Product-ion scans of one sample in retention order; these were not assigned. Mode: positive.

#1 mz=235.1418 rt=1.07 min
m/z (Th)	rel_int %
72.084	4
74.061	3
82.053	2
83.060	8
84.080	2
86.097	5
93.046	5
95.061	5
110.071	100
111.073	9
120.079	8
122.069	4
138.065	5
147.095	3
164.118	10
166.061	10
176.119	6
178.133	17
220.109	4
223.156	7

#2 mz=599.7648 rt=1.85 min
m/z (Th)	rel_int %
129.101	4
136.075	100
137.078	10
173.055	6
175.072	11
187.102	4
201.087	4
203.070	7
215.132	4
223.108	5
234.143	7
235.146	10
251.103	4
263.139	4
272.118	4
302.098	8
303.098	4
320.129	6
344.196	8
345.176	8
348.118	19
362.200	4
366.134	10
373.132	7
373.167	4
433.236	4
472.205	4
562.284	4

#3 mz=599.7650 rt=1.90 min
m/z (Th)	rel_int %
129.103	6
130.048	7
136.075	100
137.077	6
147.114	7
173.055	8
175.070	7
203.066	10
223.109	14
234.143	11
235.143	10
236.144	5
293.111	5
302.099	13
320.127	6
345.175	10
348.118	12
362.200	6
366.132	12
373.137	15
433.240	9
562.287	5

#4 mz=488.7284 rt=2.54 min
m/z (Th)	rel_int %
70.067	3
120.081	100
121.084	10
129.065	6
136.075	3
140.082	3
158.092	4
173.056	5
175.119	12
177.102	13
191.118	6
205.096	5
212.138	3
219.113	2
229.153	3
231.061	3
244.092	4
255.145	32
256.148	5
272.171	9
276.133	8
288.083	8
326.182	4
343.208	26
344.211	5
359.120	5
458.236	13
459.239	3

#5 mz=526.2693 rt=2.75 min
m/z (Th)	rel_int %
101.071	8
120.080	5
128.107	11
129.102	13
130.087	5
136.075	20
147.112	13
173.128	100
174.132	9
187.109	4
187.144	8
201.122	11
215.100	6
217.082	16
226.154	5
237.123	9
244.165	43
245.076	32
245.169	6
265.118	5
279.134	4
300.120	4
328.114	29
343.234	5
346.125	26
347.130	5
491.177	8
509.188	6

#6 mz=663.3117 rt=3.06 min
m/z (Th)	rel_int %
86.098	7
136.076	6
145.061	17
155.081	11
159.075	6
175.118	26
185.092	10
187.108	26
202.082	15
205.102	6
231.061	11
242.113	7
268.165	7
285.118	12
303.129	11
314.676	7
341.145	7
344.146	21
361.183	9
368.156	15
386.167	21
404.178	6
499.196	7
517.210	12
531.287	9
611.315	7
628.343	100
629.345	33

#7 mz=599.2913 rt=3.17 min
m/z (Th)	rel_int %
70.066	9
86.098	4
110.071	13
129.103	6
130.050	9
136.077	4
145.060	4
157.062	3
175.071	26
183.149	5
185.056	13
193.107	4
195.085	4
201.124	4
203.066	8
211.119	5
227.101	5
229.155	100
230.158	13
239.114	14
242.079	8
242.150	4
322.150	10
340.160	7
421.217	4
432.139	3
487.241	4
496.252	4

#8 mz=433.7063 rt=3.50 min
m/z (Th)	rel_int %
70.067	10
86.097	14
110.072	8
120.081	50
121.084	5
129.102	9
130.065	4
136.075	4
143.117	15
147.044	20
153.017	27
155.081	4
159.091	26
165.016	5
169.133	5
170.061	4
175.118	5
177.103	4
201.125	4
217.136	5
229.154	8
263.139	35
264.141	6
273.076	100
274.080	16
284.126	4
288.173	4
345.220	4

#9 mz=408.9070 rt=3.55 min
m/z (Th)	rel_int %
70.066	4
84.082	3
86.096	5
103.053	5
104.053	5
110.072	4
120.081	100
121.085	9
127.086	6
129.102	8
130.086	6
136.076	4
143.081	7
143.118	3
144.082	2
147.112	15
155.081	23
159.090	3
162.090	3
172.115	4
177.102	6
191.085	3
207.113	7
217.134	3
274.153	3
294.180	11
302.147	3
351.202	11

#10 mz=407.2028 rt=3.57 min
m/z (Th)	rel_int %
70.067	3
84.082	3
86.096	4
103.054	5
104.053	5
110.072	3
120.081	100
121.084	12
127.087	7
129.101	8
130.085	8
143.082	6
147.113	11
155.082	23
159.093	6
162.090	4
177.102	5
191.083	6
207.114	5
215.141	3
217.100	3
217.136	3
235.110	3
274.157	5
294.182	8
295.186	3
302.151	4
351.205	8

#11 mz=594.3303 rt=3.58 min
m/z (Th)	rel_int %
70.068	15
86.097	23
110.072	14
120.080	45
126.056	14
129.102	40
136.074	21
159.091	23
171.074	13
187.146	17
189.087	73
197.130	17
201.125	20
207.114	13
215.139	58
217.082	100
218.086	21
219.078	13
226.119	13
229.118	23
229.154	24
243.134	45
244.131	20
316.148	30
330.170	22
400.222	13
414.234	24
513.301	19

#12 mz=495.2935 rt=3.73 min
m/z (Th)	rel_int %
72.083	7
86.096	20
120.081	100
121.085	7
147.044	6
158.092	6
159.090	11
163.039	7
165.091	22
167.033	15
175.118	13
186.123	8
187.144	10
207.114	7
214.119	6
215.139	23
219.149	32
233.167	18
243.134	17
244.093	19
245.087	11
247.145	11
271.175	10
273.075	23
288.201	10
301.071	10
319.081	8
357.176	20

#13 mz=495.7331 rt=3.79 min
m/z (Th)	rel_int %
84.082	4
103.055	5
110.071	3
120.081	100
121.085	9
129.102	36
130.106	4
136.075	13
159.090	3
166.086	8
169.096	2
177.055	2
186.123	16
187.128	2
187.144	4
207.113	5
247.143	3
261.123	3
265.119	6
273.156	7
277.117	4
293.115	4
331.174	2
349.186	4
408.226	3
418.208	3
436.222	9
437.221	3

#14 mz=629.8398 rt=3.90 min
m/z (Th)	rel_int %
70.067	8
86.097	20
104.054	13
120.082	10
129.102	8
136.075	9
147.113	7
157.099	8
159.092	10
173.128	34
185.092	13
191.075	6
201.123	58
213.085	13
229.155	100
230.078	6
230.159	15
263.140	6
314.208	17
316.186	21
326.171	7
344.124	7
401.242	10
441.203	10
464.262	7
464.768	8
487.329	6
536.236	7

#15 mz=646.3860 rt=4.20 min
m/z (Th)	rel_int %
70.067	3
86.097	6
141.104	3
155.080	8
169.097	5
199.181	19
215.139	100
216.142	13
227.176	25
228.178	5
230.076	4
240.170	4
268.166	8
286.175	11
301.115	5
382.209	11
400.184	5
451.233	4
471.220	3
479.225	4
480.218	4
497.236	15
498.241	4
540.279	4
550.267	3
568.273	10
569.279	3
639.341	5

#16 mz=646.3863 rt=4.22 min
m/z (Th)	rel_int %
70.067	6
86.097	10
155.079	10
159.093	35
169.099	6
187.108	7
199.180	23
200.184	7
201.125	5
215.139	100
216.141	12
227.176	35
229.155	6
230.079	9
240.170	5
268.164	7
272.177	6
286.174	11
301.113	7
382.210	15
400.181	5
401.187	11
438.170	5
451.232	6
497.236	16
551.252	5
554.244	5
568.274	9

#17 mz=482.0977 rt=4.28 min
m/z (Th)	rel_int %
126.022	5
141.019	3
147.043	10
147.114	2
167.034	42
168.038	2
185.043	3
208.064	2
287.092	100
288.096	19
289.097	2
309.073	2
319.243	3
325.038	4
337.252	3
343.050	10
344.053	3
361.061	22
362.062	4
379.072	17
380.077	4
413.054	3
462.272	4

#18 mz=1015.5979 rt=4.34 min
m/z (Th)	rel_int %
319.241	2
337.253	14
338.256	4
462.268	100
463.272	32
464.275	12
465.276	3
480.280	43
481.283	13
482.282	5
498.289	25
499.292	8
500.293	2
516.299	8
517.303	2

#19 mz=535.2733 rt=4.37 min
m/z (Th)	rel_int %
126.022	10
148.004	29
199.148	5
208.065	8
209.133	5
213.163	6
227.143	10
227.178	3
241.197	5
319.242	13
320.248	4
337.253	43
338.257	9
352.156	3
395.256	11
413.267	12
462.268	100
463.273	29
464.267	9
480.278	12
484.250	21
485.253	4
500.215	13
501.217	5
502.260	10
518.224	12
519.225	4
520.269	7

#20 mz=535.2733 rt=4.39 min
m/z (Th)	rel_int %
126.022	9
148.003	29
208.064	8
209.131	4
213.164	5
227.144	10
227.177	6
319.242	11
320.246	3
337.253	42
338.256	9
359.231	3
377.248	4
395.255	10
413.267	14
462.269	100
463.272	25
464.271	9
480.277	10
484.250	21
485.256	5
500.214	17
501.216	5
502.260	14
503.266	3
518.224	12
519.229	4
520.268	8

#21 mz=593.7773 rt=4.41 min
m/z (Th)	rel_int %
86.097	5
101.071	10
104.053	8
120.081	100
121.085	7
132.101	12
155.118	4
173.129	68
174.132	7
200.102	6
201.124	28
231.061	5
231.113	8
235.109	7
247.074	6
263.101	7
279.170	18
280.174	5
334.141	5
362.103	29
363.110	7
378.131	8
449.171	5
461.171	7
481.178	6
509.174	4
554.248	5
562.219	9

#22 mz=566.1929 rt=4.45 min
m/z (Th)	rel_int %
85.029	4
91.055	2
105.035	6
115.055	7
117.070	100
118.073	12
129.054	5
147.065	2
179.035	6
253.037	3
267.086	7
289.041	3
299.091	9
331.102	2
355.265	2
423.141	8
439.107	3
451.122	11
457.119	24
458.121	8
475.124	2
563.354	2

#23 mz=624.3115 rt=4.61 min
m/z (Th)	rel_int %
393.971	2
455.988	2
475.993	2
477.990	4
540.007	11
558.018	3
622.031	100

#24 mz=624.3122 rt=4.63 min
m/z (Th)	rel_int %
393.971	3
455.989	2
475.996	2
477.990	4
540.007	11
558.019	4
622.031	100

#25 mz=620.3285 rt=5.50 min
m/z (Th)	rel_int %
126.023	18
287.949	4
289.944	4
290.926	3
331.954	10
337.253	7
338.260	3
349.967	3
351.960	7
352.947	3
353.957	5
355.264	5
393.973	20
395.968	4
413.979	13
415.973	11
455.989	19
457.983	4
462.268	5
475.995	18
476.994	3
477.990	37
478.986	3
480.279	6
540.008	100
541.009	10
558.019	36
559.018	4

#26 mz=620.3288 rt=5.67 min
m/z (Th)	rel_int %
269.939	3
287.951	3
289.946	6
290.928	3
291.939	3
329.960	4
331.953	10
337.255	4
351.959	6
352.945	3
353.956	5
373.967	3
391.979	3
393.972	20
395.966	3
413.980	13
415.973	13
455.990	18
457.986	5
462.270	9
463.271	4
475.996	20
477.991	34
478.989	4
540.009	100
541.013	12
558.020	36
559.024	4

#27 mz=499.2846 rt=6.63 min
m/z (Th)	rel_int %
104.108	5
120.966	6
136.934	3
154.940	5
172.952	4
184.074	20
195.004	8
210.968	4
228.980	8
308.947	7
326.957	3
339.223	6
339.291	43
340.296	10
357.232	2
364.975	3
379.283	5
419.191	5
441.239	10
457.206	11
459.250	94
460.255	13
475.216	100
476.217	23
477.217	4
479.214	3
493.223	6
496.342	3

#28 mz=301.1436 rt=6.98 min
m/z (Th)	rel_int %
81.071	5
88.041	4
118.919	10
136.931	83
149.131	5
154.942	100
172.953	78
174.948	4
190.963	48
192.959	17
195.971	5
208.973	6
210.968	22
211.971	5
213.982	9
228.979	44
229.975	4
246.989	23
286.002	4

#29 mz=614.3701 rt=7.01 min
m/z (Th)	rel_int %
95.088	2
110.061	3
122.061	12
140.071	33
141.073	5
158.081	30
159.084	6
176.091	29
177.097	4
194.108	2
220.037	12
276.062	4
294.074	11
301.140	2
319.227	6
341.308	100
342.309	26
343.313	4
441.337	5
477.230	3
542.332	10
543.326	5
548.335	3
560.337	26
561.342	8
562.347	3
578.347	4
614.375	3

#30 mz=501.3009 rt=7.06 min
m/z (Th)	rel_int %
120.966	6
136.932	4
154.942	5
190.963	3
192.956	3
195.004	14
210.969	7
228.980	9
246.989	4
252.918	4
270.934	4
290.935	5
308.946	20
326.957	6
341.307	56
342.311	11
364.972	13
381.300	5
382.982	4
439.215	4
443.256	13
459.220	5
461.267	100
462.270	13
477.233	36
478.237	12
495.243	22
496.243	4

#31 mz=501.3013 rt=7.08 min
m/z (Th)	rel_int %
120.966	8
136.931	3
154.943	5
172.955	3
190.965	4
192.959	3
195.004	10
210.969	5
228.980	8
270.931	4
290.936	6
308.945	19
326.956	6
341.307	62
342.309	11
346.963	3
364.972	11
381.299	5
421.205	3
439.215	3
443.256	9
459.224	7
461.267	100
462.271	14
477.233	36
478.234	9
495.244	22
496.243	4

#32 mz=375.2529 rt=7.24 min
m/z (Th)	rel_int %
116.018	4
119.083	3
131.001	8
131.085	4
133.104	4
144.012	5
145.101	6
149.018	6
167.028	3
173.131	4
200.147	4
212.240	6
224.237	6
236.240	6
270.232	23
271.236	6
317.183	8
335.192	6
336.198	4
373.248	5
375.253	100

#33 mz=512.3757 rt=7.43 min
m/z (Th)	rel_int %
95.087	3
97.102	3
109.102	3
112.029	13
121.034	4
121.101	5
131.002	10
135.117	4
149.012	12
167.023	6
193.118	12
223.050	20
230.136	49
237.223	6
239.140	5
293.180	15
311.191	68
311.258	8
312.195	15
313.196	3
329.202	47
330.205	8
348.244	100
348.746	49
349.246	12
350.243	3
367.217	9
385.228	13

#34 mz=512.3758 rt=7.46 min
m/z (Th)	rel_int %
83.087	5
95.085	4
109.102	4
112.029	20
121.035	5
121.102	5
131.003	8
135.118	5
149.011	13
167.024	9
193.121	9
219.214	4
223.049	22
230.137	57
237.222	7
239.140	7
293.181	16
311.190	75
311.257	7
312.195	12
329.202	40
330.204	7
341.305	14
348.244	100
348.745	46
349.247	11
367.218	9
385.231	15

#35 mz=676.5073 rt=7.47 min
m/z (Th)	rel_int %
230.138	4
348.244	17
348.747	10
349.247	2
351.252	100
352.257	13

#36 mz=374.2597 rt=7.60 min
m/z (Th)	rel_int %
81.072	8
93.070	4
95.086	7
98.971	4
105.071	5
109.103	13
112.029	14
112.991	4
119.085	6
123.119	7
131.001	41
133.101	11
149.013	42
161.132	6
163.153	4
167.023	16
175.149	4
206.125	6
223.048	14
245.226	4
263.238	8
319.195	27
320.198	7
337.208	100
338.209	21
355.217	6
374.263	4

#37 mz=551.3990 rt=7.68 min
m/z (Th)	rel_int %
95.086	4
109.101	3
112.030	3
123.118	4
131.002	19
149.012	24
167.024	9
197.120	36
206.126	29
243.144	16
245.226	3
263.238	11
264.241	3
319.196	15
320.200	3
337.207	76
337.276	7
338.210	15
338.280	2
339.212	4
355.216	10
369.338	14
374.259	100
374.762	53
375.263	13
375.762	3
393.230	8
394.234	3

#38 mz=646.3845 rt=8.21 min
m/z (Th)	rel_int %
161.060	23
162.063	3
175.112	7
177.092	5
205.086	3
217.123	100
218.127	14
261.150	57
262.152	8
269.155	3
325.218	100
326.221	20
327.225	3
367.227	6
391.229	3

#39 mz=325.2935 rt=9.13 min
m/z (Th)	rel_int %
75.027	18
93.038	12
113.061	53
114.064	7
115.057	39
116.058	4
119.056	5
133.071	6
297.259	5
325.293	100

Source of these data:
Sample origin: Mus musculus
MS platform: impact
Preparation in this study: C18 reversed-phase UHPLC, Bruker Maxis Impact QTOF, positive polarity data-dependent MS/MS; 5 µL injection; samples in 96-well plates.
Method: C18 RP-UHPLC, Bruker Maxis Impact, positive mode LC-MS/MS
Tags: GNPS, Metabolomics, mus musculus
